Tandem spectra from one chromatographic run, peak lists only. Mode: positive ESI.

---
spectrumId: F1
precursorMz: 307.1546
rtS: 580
mz_values: [138.9040, 305.1581, 307.1521]
intensity_values: [41, 1000, 53]

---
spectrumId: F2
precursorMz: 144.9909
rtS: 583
mz_values: [103.9552, 121.9659, 122.9712, 123.9701, 131.9615, 132.9626]
intensity_values: [25, 1000, 36, 29, 575, 32]

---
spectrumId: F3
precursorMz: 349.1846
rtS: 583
mz_values: [80.9430, 89.0589, 109.0994, 165.0579, 181.0800, 185.1152, 190.9012, 242.8786, 265.8982, 275.1598, 279.0318, 280.0179, 281.1406, 308.9854, 319.1638, 325.9495, 332.1670, 346.3697, 347.1169, 347.1539, 347.2289, 347.2926, 349.1840]
intensity_values: [33, 51, 38, 67, 47, 45, 36, 45, 47, 44, 34, 33, 44, 34, 42, 36, 51, 29, 40, 93, 33, 56, 1000]

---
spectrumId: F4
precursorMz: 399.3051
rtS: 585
mz_values: [110.0703, 115.9664, 117.9593, 124.0831, 126.9590, 131.9653, 139.0650, 149.9854, 167.9975, 170.0329, 173.0567, 181.0853, 211.1293, 245.9407, 257.0725, 269.9326, 271.1071, 299.0208, 305.9571, 312.9968, 330.9049, 347.0647, 357.9778, 368.9995, 373.9651, 378.0161, 397.1302, 399.3076]
intensity_values: [50, 234, 195, 56, 95, 53, 47, 72, 70, 86, 92, 61, 50, 59, 81, 53, 64, 86, 53, 78, 64, 64, 64, 217, 53, 195, 61, 1000]

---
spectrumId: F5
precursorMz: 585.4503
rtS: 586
mz_values: [80.9476, 125.0215, 125.0897, 137.0519, 162.9752, 173.0843, 192.9604, 196.0665, 211.0968, 248.8587, 250.8531, 251.1141, 255.1147, 284.8679, 341.8502, 349.1639, 351.2046, 351.7657, 418.7748, 452.3034, 467.8504, 474.2572, 475.9954, 529.3810, 558.0134, 582.2857, 583.5616, 585.4481]
intensity_values: [54, 64, 66, 86, 51, 54, 47, 60, 58, 51, 99, 54, 77, 54, 64, 73, 54, 58, 51, 62, 60, 51, 62, 51, 221, 58, 49, 1000]

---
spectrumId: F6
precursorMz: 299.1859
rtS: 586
mz_values: [95.0854, 133.0877, 184.1115, 190.0892, 195.1249, 196.9877, 199.0965, 201.7701, 209.0826, 221.1031, 253.1761, 282.9785, 283.1728, 285.9985, 296.1008, 299.1828]
intensity_values: [47, 60, 69, 52, 47, 55, 49, 77, 58, 44, 49, 52, 104, 49, 71, 1000]

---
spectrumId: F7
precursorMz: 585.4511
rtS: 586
mz_values: [83.0212, 101.0717, 191.9417, 192.9012, 193.0818, 208.9268, 210.0896, 224.9665, 226.9493, 247.1606, 270.1377, 274.9242, 281.1413, 295.1509, 309.1622, 321.1775, 339.1467, 343.0295, 375.2136, 398.9906, 407.9824, 422.0088, 475.9970, 557.9576, 558.0099, 582.9796, 583.3281, 585.4485]
intensity_values: [38, 40, 45, 74, 38, 40, 50, 56, 38, 38, 50, 50, 84, 51, 53, 55, 68, 38, 38, 46, 46, 45, 96, 53, 79, 40, 89, 1000]

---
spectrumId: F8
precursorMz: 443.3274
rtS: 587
mz_values: [107.9654, 137.0551, 203.0539, 207.1297, 211.0937, 237.1062, 251.1238, 271.1130, 311.1505, 335.2362, 366.1974, 390.2145, 391.2669, 441.1669, 441.2064, 441.2939, 441.7139]
intensity_values: [650, 1000, 825, 1000, 600, 975, 1000, 575, 475, 500, 500, 1000, 425, 725, 475, 900, 425]

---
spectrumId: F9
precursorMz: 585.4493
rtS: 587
mz_values: [80.9487, 120.0226, 123.0496, 191.0622, 201.0692, 213.0732, 214.9978, 221.1141, 229.9491, 248.8584, 249.1571, 265.9426, 270.1464, 274.0990, 311.9496, 337.1430, 351.9596, 371.0375, 400.2087, 414.9407, 417.0433, 419.0617, 455.1213, 506.0354, 518.9799, 558.0140, 559.0106, 585.4501]
intensity_values: [37, 25, 20, 25, 20, 20, 29, 22, 22, 22, 24, 20, 21, 22, 21, 21, 22, 21, 20, 36, 24, 22, 22, 25, 23, 68, 20, 1000]

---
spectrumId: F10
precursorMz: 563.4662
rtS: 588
mz_values: [125.0579, 141.0922, 153.0545, 156.9833, 163.1094, 169.0260, 181.0504, 181.1232, 191.1022, 192.1108, 209.1157, 219.1083, 237.1119, 238.1153, 265.1819, 282.2740, 285.1309, 291.1629, 293.1754, 295.1801, 299.3085, 309.6769, 399.2795, 477.2620, 507.3964, 508.4113, 527.2692, 563.4684]
intensity_values: [49, 41, 142, 57, 41, 49, 144, 61, 47, 51, 583, 65, 1000, 189, 39, 57, 55, 53, 455, 45, 49, 39, 57, 47, 187, 69, 53, 740]

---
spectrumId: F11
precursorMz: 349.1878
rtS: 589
mz_values: [97.1016, 99.0454, 135.9254, 174.1070, 180.0775, 181.0172, 222.9037, 223.1275, 230.2889, 267.0487, 277.1521, 287.1540, 291.1540, 303.1419, 305.9654, 326.9955, 347.1946, 349.1873]
intensity_values: [71, 45, 47, 34, 34, 41, 43, 54, 71, 39, 37, 39, 34, 41, 43, 39, 41, 1000]

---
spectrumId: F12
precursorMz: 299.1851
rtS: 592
mz_values: [83.0868, 95.0868, 131.0832, 167.1304, 178.1162, 179.1026, 216.9894, 252.8816, 253.1790, 255.1900, 256.9186, 272.0478, 282.2935, 282.9745, 297.2487, 299.1828]
intensity_values: [49, 100, 49, 44, 51, 51, 76, 47, 76, 49, 47, 47, 39, 91, 54, 1000]
